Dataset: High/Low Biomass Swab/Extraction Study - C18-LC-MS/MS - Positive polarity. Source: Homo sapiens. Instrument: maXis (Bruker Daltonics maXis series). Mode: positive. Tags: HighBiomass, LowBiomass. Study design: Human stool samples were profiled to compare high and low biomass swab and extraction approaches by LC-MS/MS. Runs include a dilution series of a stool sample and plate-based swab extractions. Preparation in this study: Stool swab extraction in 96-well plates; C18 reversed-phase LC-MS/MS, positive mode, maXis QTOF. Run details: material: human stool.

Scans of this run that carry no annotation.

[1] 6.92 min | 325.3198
85.101[421], 155.116[484], 163.069[641], 165.130[410], 165.163[536]
172.092[410], 204.108[452], 212.089[515], 253.160[389], 257.152[379]
278.127[421], 284.134[347], 284.301[768], 285.003[494], 286.269[410]
294.157[431], 305.163[494], 325.323[999]

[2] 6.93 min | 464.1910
135.112[383], 156.946[466], 172.096[558], 189.075[441], 233.077[999]
242.060[391], 254.100[816], 254.281[575], 255.103[358], 261.104[325]
262.104[441], 262.926[441], 288.122[458], 322.915[400], 418.902[391]
444.130[358], 461.282[333], 461.321[458]

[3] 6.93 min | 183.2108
85.100[999], 88.932[315], 92.043[369], 97.930[108], 97.983[338]
105.037[392], 124.052[423], 125.082[200], 136.932[315], 141.961[561]
142.063[330], 144.001[515], 158.054[469], 159.969[400], 161.962[400]
164.995[430], 167.172[492], 168.086[346]

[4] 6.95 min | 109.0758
87.005[999], 109.079[468]

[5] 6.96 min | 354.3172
93.034[195], 103.051[185], 117.073[174], 131.090[494], 133.100[217]
165.097[181], 177.044[192], 227.216[242], 284.993[171], 310.350[178]
313.289[462], 323.655[178], 331.142[252], 331.302[999], 332.301[217]
333.318[256], 349.335[178], 354.315[707]

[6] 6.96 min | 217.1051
86.057[184], 101.041[165], 132.109[178], 134.888[95], 134.960[83]
142.056[276], 149.091[135], 153.981[120], 154.058[153], 158.076[138]
173.082[98], 175.031[199], 181.123[110], 184.178[175], 199.165[135]
217.104[999]

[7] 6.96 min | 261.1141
123.093[508], 131.094[999], 137.909[948], 144.981[864], 179.143[898]
186.109[677], 200.140[610], 203.992[745], 209.777[85], 216.107[965]
219.991[576], 222.114[576], 229.014[999], 257.187[373], 259.116[677]

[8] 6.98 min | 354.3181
77.004[341], 99.054[292], 101.043[299], 125.093[378], 131.096[335]
149.079[366], 159.123[311], 218.919[280], 252.272[426], 268.165[353]
270.144[292], 311.282[286], 313.250[311], 313.290[999], 331.308[280]
332.310[530], 350.311[299], 354.314[938]

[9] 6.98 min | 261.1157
128.951[283], 151.059[746], 183.103[611], 184.105[611], 189.064[641]
190.055[582], 215.051[999], 244.131[776], 245.142[820]

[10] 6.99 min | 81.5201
79.017[999]

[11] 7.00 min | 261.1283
101.061[785], 143.996[556], 151.111[899], 162.063[785], 166.033[799]
167.142[699], 177.107[871], 178.106[514], 179.838[999], 179.998[714]
184.097[571], 199.168[699], 202.040[528], 209.158[500], 232.133[799]
244.119[642], 244.178[528], 244.200[699]

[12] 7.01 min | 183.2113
99.965[295], 105.037[900], 113.964[520], 114.951[253], 115.960[338]
116.975[999], 124.037[915], 141.923[563], 141.954[859], 143.999[689]
147.081[619], 159.969[732], 165.088[718]

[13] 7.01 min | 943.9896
87.040[320], 149.069[346], 233.176[339], 238.056[377], 254.113[295]
325.242[320], 373.121[346], 412.938[264], 421.192[346], 421.980[276]
439.120[358], 597.244[289], 635.403[276], 672.886[295], 702.462[308]
755.096[358], 842.838[339], 943.991[999]

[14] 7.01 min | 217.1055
80.949[222], 87.062[194], 101.097[137], 133.968[128], 144.101[162]
145.976[91], 158.084[197], 158.104[222], 171.038[119], 171.983[156]
172.100[97], 175.086[150], 197.013[178], 200.174[115], 217.105[999]

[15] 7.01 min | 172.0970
90.904[441], 91.906[532], 114.090[597], 131.933[804], 132.081[727]
146.002[441], 148.027[999], 149.937[753], 155.113[571], 167.793[169]

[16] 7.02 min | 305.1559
89.022[200], 121.011[245], 146.919[236], 160.100[204], 163.087[204]
169.039[186], 193.084[254], 201.013[191], 212.110[268], 220.068[250]
221.099[232], 243.089[200], 263.197[263], 268.086[250], 285.070[300]
285.160[223], 303.170[227], 305.157[999]

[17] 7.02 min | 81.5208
79.018[999]

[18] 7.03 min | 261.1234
149.135[491], 158.009[491], 172.092[934], 184.094[638], 186.120[999]
196.913[622], 204.023[491], 217.076[606], 240.775[638], 243.228[982]

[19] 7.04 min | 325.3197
109.098[364], 115.094[999], 149.062[635], 153.040[623], 212.087[540]
238.142[552], 239.214[423], 265.142[740], 267.260[411], 268.116[529]
285.174[411], 285.289[435], 302.097[353], 303.876[494], 306.788[717]
307.185[611], 323.309[282], 325.322[940]

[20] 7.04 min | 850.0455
91.035[443], 171.064[383], 172.092[413], 213.226[533], 223.090[421]
226.066[421], 226.955[330], 228.903[451], 247.986[496], 249.906[466]
298.171[360], 388.998[458], 569.234[360], 616.018[436], 675.999[571]
695.990[541], 795.084[338], 807.996[999]

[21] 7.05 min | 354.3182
97.044[184], 101.041[206], 125.039[202], 129.101[234], 130.087[180]
182.968[231], 191.139[180], 214.127[184], 233.082[224], 267.211[195]
289.271[238], 313.186[249], 313.292[202], 331.298[999], 332.300[227]
337.292[184], 352.354[397], 354.318[429]

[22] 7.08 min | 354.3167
86.094[233], 98.103[254], 99.062[400], 129.073[233], 131.094[404]
143.117[237], 167.026[250], 214.090[221], 254.100[237], 267.166[250]
303.182[250], 331.299[566], 332.299[441], 333.196[254], 335.137[271]
335.315[254], 352.212[275], 354.317[999]

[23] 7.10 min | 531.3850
80.947[200], 163.036[206], 172.092[145], 219.019[153], 237.976[127]
243.091[165], 255.106[162], 299.140[162], 365.138[142], 372.165[145]
443.137[122], 473.160[125], 507.499[177], 510.486[145], 511.022[142]
525.778[116], 529.404[177], 531.388[999]

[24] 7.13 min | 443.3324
208.073[99], 208.891[69], 212.093[79], 213.009[86], 233.176[85]
271.165[83], 295.202[79], 301.137[92], 325.027[102], 330.165[69]
344.206[85], 359.239[86], 371.103[113], 374.839[77], 381.132[72]
383.145[115], 441.247[74], 443.331[999]

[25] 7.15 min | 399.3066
82.943[71], 163.085[80], 173.132[94], 216.929[97], 254.102[149]
268.119[109], 284.164[99], 313.197[97], 320.904[136], 320.978[80]
332.224[88], 333.203[118], 351.194[71], 355.274[90], 357.293[139]
392.200[115], 394.219[113], 399.308[999]

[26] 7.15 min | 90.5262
79.016[999], 88.024[333], 88.644[170], 90.526[449]

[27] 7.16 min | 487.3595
143.101[401], 155.054[383], 172.103[353], 191.084[269], 228.131[311]
245.220[281], 255.163[287], 268.122[293], 272.955[401], 314.218[263]
347.007[293], 373.232[287], 397.137[401], 419.167[269], 424.917[263]
447.311[257], 462.107[383], 487.363[999]

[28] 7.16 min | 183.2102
85.103[511], 102.000[655], 105.034[744], 124.036[544], 124.087[422]
141.959[999], 143.953[555], 143.994[444], 158.975[644], 160.989[522]
164.115[655], 165.089[322]

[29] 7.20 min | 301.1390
81.069[554], 87.047[544], 127.111[475], 146.108[583], 155.111[524]
165.082[544], 179.012[425], 219.968[415], 221.066[603], 230.039[485]
240.091[495], 241.146[435], 258.250[465], 259.968[406], 260.055[504]
267.160[425], 283.173[999], 299.186[544]

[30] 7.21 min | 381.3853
111.123[514], 142.085[609], 148.110[457], 164.153[371], 227.054[419]
229.087[409], 229.114[438], 268.116[466], 277.292[438], 282.134[409]
312.965[438], 314.215[495], 318.994[428], 352.223[533], 362.343[599]
379.171[390], 379.218[647], 381.381[999]

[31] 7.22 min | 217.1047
108.082[158], 114.075[194], 133.072[141], 144.101[107], 148.054[148]
158.967[148], 172.100[137], 176.053[101], 195.960[174], 199.124[148]
211.205[137], 217.104[999]

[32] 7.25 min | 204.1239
90.976[756], 109.031[999], 119.893[71], 128.068[528], 145.072[871]
148.093[742], 179.998[771], 180.139[685]

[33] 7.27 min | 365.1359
107.965[197], 155.054[237], 167.039[224], 172.095[197], 189.004[193]
189.094[246], 226.946[273], 229.008[233], 233.043[193], 254.106[233]
276.035[188], 282.053[251], 293.146[229], 304.157[233], 314.176[237]
329.086[202], 339.175[269], 365.141[999]

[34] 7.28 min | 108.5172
87.002[172], 98.517[999]

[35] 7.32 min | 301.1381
143.112[278], 163.075[360], 195.120[390], 211.147[308], 227.975[436]
228.149[368], 228.948[473], 233.085[376], 241.170[285], 244.943[278]
254.865[451], 259.174[300], 268.021[353], 276.267[353], 283.049[346]
283.176[263], 299.253[428], 301.141[999]

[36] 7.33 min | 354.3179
75.026[197], 77.008[206], 87.001[224], 99.062[248], 111.121[176]
113.082[315], 115.060[185], 125.090[173], 147.090[182], 177.891[173]
203.138[251], 331.304[412], 332.302[333], 338.343[345], 338.377[185]
339.347[194], 349.319[185], 354.320[999]

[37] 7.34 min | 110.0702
79.018[700], 87.004[247], 88.004[505], 98.018[618], 106.015[546]
110.068[999]

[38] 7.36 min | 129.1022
87.043[999], 129.102[883]

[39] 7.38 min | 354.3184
100.078[176], 101.045[173], 123.115[179], 127.098[181], 141.114[163]
164.132[181], 177.163[152], 212.191[149], 223.209[168], 268.119[170]
291.317[184], 295.286[157], 313.292[232], 331.302[999], 332.308[234]
338.340[653], 339.346[192], 354.318[496]

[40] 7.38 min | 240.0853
85.103[336], 95.082[300], 97.081[787], 99.125[495], 113.096[416]
117.091[292], 148.967[424], 158.077[416], 163.075[734], 172.099[999]
175.002[371], 183.213[354], 214.127[424]

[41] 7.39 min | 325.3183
123.040[288], 154.166[247], 185.156[200], 217.108[241], 218.866[282]
226.147[212], 262.030[194], 267.150[182], 267.228[317], 269.015[253]
269.116[194], 279.950[282], 285.278[288], 291.280[200], 303.287[311]
304.285[276], 323.316[241], 325.319[999]

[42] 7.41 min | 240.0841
84.088[209], 87.043[307], 89.062[229], 95.084[176], 97.103[201]
111.054[168], 126.970[242], 157.083[151], 163.074[201], 165.168[250]
172.096[999], 184.090[201], 207.110[242], 212.102[287], 217.014[233]
227.081[201], 229.041[164], 240.085[471]

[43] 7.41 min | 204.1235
101.061[662], 130.094[999], 131.085[350], 144.993[599], 150.079[787]
150.969[512], 161.070[575], 162.005[500], 163.087[737], 163.125[799]
164.995[524], 175.094[412]

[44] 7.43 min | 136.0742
91.058[285], 95.059[549], 109.073[373], 136.072[999]

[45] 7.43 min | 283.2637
80.947[999], 86.061[541], 97.066[541], 101.059[541], 109.097[596]
119.074[541], 127.147[522], 135.001[504], 149.128[522], 169.062[504]
187.125[651], 225.263[614], 226.072[697], 239.128[513], 243.231[541]
263.933[605], 265.136[742], 283.260[669]

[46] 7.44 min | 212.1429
81.069[178], 109.990[215], 130.085[137], 135.043[166], 149.060[621]
150.152[44], 167.039[115], 169.075[133], 170.095[170], 171.105[192]
212.142[999]

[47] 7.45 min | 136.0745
135.078[316], 135.094[299], 136.076[999]

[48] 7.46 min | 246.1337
101.069[710], 102.061[655], 124.085[677], 136.110[522], 159.035[266]
160.098[178], 162.907[389], 163.103[311], 172.097[999], 186.110[533]
205.141[522], 212.139[588], 227.186[411]

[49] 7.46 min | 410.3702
113.068[645], 163.148[569], 172.098[670], 216.918[683], 221.066[784]
233.077[670], 240.227[860], 254.091[746], 255.741[999], 293.091[620]
326.883[595], 327.239[658], 338.340[670], 353.291[670], 376.319[848]
377.381[595], 392.326[582], 408.375[708]

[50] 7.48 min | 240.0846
85.105[340], 87.046[572], 97.097[592], 105.974[271], 108.087[378]
109.104[689], 109.127[592], 117.091[446], 135.971[475], 158.084[349]
164.102[524], 172.093[999], 195.126[562], 198.064[524], 200.132[349]
205.192[310], 213.160[708], 240.085[320]

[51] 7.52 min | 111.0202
97.007[894], 99.013[999], 100.012[999]

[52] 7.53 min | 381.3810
96.089[883], 111.083[912], 137.130[651], 164.936[868], 184.067[753]
194.080[811], 221.096[709], 245.107[825], 258.237[680], 282.163[970]
296.152[767], 313.204[623], 331.221[709], 357.207[637], 364.325[781]
379.195[666], 379.340[999], 379.419[637]

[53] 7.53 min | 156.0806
80.045[151], 97.062[363], 103.049[565], 156.078[999]

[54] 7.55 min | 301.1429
105.067[322], 152.151[902], 173.156[983], 187.106[774], 198.095[758]
202.063[693], 206.147[967], 217.079[387], 233.076[564], 236.115[806]
241.189[548], 258.979[596], 265.000[403], 277.209[967], 281.242[999]
282.130[709], 283.166[742], 285.275[483]

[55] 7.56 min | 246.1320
107.105[451], 107.963[483], 124.092[999], 169.018[505], 172.096[806]
185.091[215], 186.118[601], 199.811[86], 203.138[666], 205.021[634]
212.139[644], 213.148[559], 221.158[311], 227.999[483], 237.060[688]

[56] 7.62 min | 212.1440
82.941[177], 96.087[297], 105.045[177], 106.992[135], 109.104[149]
123.042[205], 130.087[479], 130.126[260], 140.183[265], 149.064[330]
150.066[218], 165.846[297], 170.129[139], 171.967[218], 183.089[195]
195.123[265], 196.113[205], 212.143[999]

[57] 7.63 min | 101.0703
79.018[371], 88.022[999], 101.073[819]

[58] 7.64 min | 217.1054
107.060[156], 133.077[177], 158.081[221], 158.965[112], 172.092[333]
177.078[64], 177.979[245], 191.119[253], 192.968[241], 199.008[233]
200.089[180], 200.143[169], 206.921[221], 215.135[177], 217.104[999]

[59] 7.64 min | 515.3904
134.093[210], 196.082[117], 215.996[199], 226.102[136], 226.189[106]
230.147[136], 233.077[114], 243.153[98], 252.110[106], 282.123[122]
283.146[114], 286.014[131], 316.846[109], 349.188[112], 369.199[142]
374.216[98], 393.335[112], 515.392[999]

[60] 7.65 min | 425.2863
124.034[363], 142.951[262], 192.185[345], 197.061[363], 204.057[333]
216.923[250], 225.105[387], 271.165[274], 273.761[303], 301.293[387]
340.204[387], 359.239[274], 361.201[351], 361.273[297], 384.263[345]
387.286[363], 400.273[297], 425.288[999]

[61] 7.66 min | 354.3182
86.061[285], 95.016[321], 98.113[336], 113.077[484], 115.060[280]
131.090[326], 141.123[296], 147.084[275], 177.017[398], 240.079[290]
263.074[306], 301.172[301], 311.286[285], 313.289[734], 331.300[999]
338.339[392], 352.137[301], 354.314[729]

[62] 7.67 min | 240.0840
85.103[389], 87.046[349], 117.095[539], 152.031[246], 154.008[389]
154.065[135], 163.077[301], 172.103[389], 173.095[111], 194.097[500]
214.101[309], 223.167[278], 223.214[452], 224.092[270], 240.086[999]

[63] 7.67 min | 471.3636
82.945[95], 86.100[109], 156.948[101], 205.107[138], 232.885[105]
254.094[89], 264.269[87], 295.192[93], 320.889[93], 345.073[103]
346.093[89], 357.049[138], 369.806[140], 400.707[118], 406.078[126]
413.172[87], 442.192[93], 471.365[999]

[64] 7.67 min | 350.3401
82.026[360], 86.004[242], 97.101[216], 139.830[278], 192.036[247]
207.205[304], 216.929[324], 226.955[221], 255.923[263], 289.001[258]
289.055[247], 305.254[299], 307.310[227], 316.106[268], 321.324[216]
335.115[237], 348.200[273], 350.338[999]

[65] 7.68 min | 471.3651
149.072[93], 172.100[111], 221.202[100], 237.130[118], 253.179[118]
254.099[250], 255.096[132], 262.117[125], 272.037[95], 289.126[86]
327.228[97], 338.099[95], 345.221[109], 467.968[90], 469.251[90]
469.302[146], 469.379[107], 471.366[999]

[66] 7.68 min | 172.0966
87.045[174], 172.096[999]

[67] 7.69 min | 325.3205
80.953[246], 83.083[437], 95.086[351], 109.029[261], 111.119[251]
121.100[301], 131.105[341], 147.083[296], 172.098[311], 196.208[321]
208.096[341], 226.159[251], 240.073[301], 267.266[999], 268.269[251]
285.277[833], 286.283[607], 325.321[934]

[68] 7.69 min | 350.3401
151.101[212], 155.118[204], 210.988[232], 212.084[144], 222.182[228]
231.137[148], 239.122[180], 241.096[236], 255.112[156], 268.774[168]
280.157[204], 297.749[256], 304.261[172], 308.318[176], 331.254[220]
333.204[164], 334.300[156], 350.340[999]

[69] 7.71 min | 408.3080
81.017[406], 89.060[304], 133.084[179], 154.962[171], 164.110[304]
221.176[308], 222.183[296], 236.161[167], 239.109[224], 250.047[190]
250.179[999], 251.184[179], 252.194[179], 265.145[235], 266.178[213]
342.198[190], 362.296[209], 406.367[175]

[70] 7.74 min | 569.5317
87.047[41], 97.046[41], 100.062[49], 129.076[41], 157.143[45]
195.993[41], 267.299[50], 268.041[39], 311.275[53], 313.296[48]
318.250[43], 319.258[39], 393.398[39], 548.512[41], 551.518[53]
551.550[50], 567.363[58], 569.532[999]

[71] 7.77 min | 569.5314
95.014[76], 109.100[65], 113.079[64], 113.136[102], 124.083[85]
169.080[72], 239.291[129], 267.033[65], 299.239[68], 308.056[78]
311.103[81], 315.167[96], 317.189[73], 317.254[97], 402.113[69]
551.518[106], 551.659[84], 569.532[999]

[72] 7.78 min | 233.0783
80.953[254], 87.045[225], 151.076[135], 152.058[116], 158.882[56]
167.016[116], 172.098[564], 172.124[91], 173.100[614], 174.059[88]
189.061[150], 200.131[78], 216.075[97], 224.005[97], 226.060[103]
233.077[999]

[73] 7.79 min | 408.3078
81.018[422], 91.052[181], 95.082[172], 131.112[250], 136.071[178]
164.105[244], 200.942[181], 221.176[999], 222.180[238], 249.174[238]
250.177[738], 251.184[233], 266.176[735], 267.182[279], 289.183[175]
363.307[184], 376.321[192], 406.324[290]

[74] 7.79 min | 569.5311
117.039[79], 123.016[85], 213.052[94], 239.084[82], 241.108[84]
251.045[75], 313.179[94], 313.267[89], 314.288[114], 320.975[74]
328.981[77], 337.103[134], 380.333[72], 403.202[75], 408.296[95]
551.535[84], 552.524[100], 569.531[999]
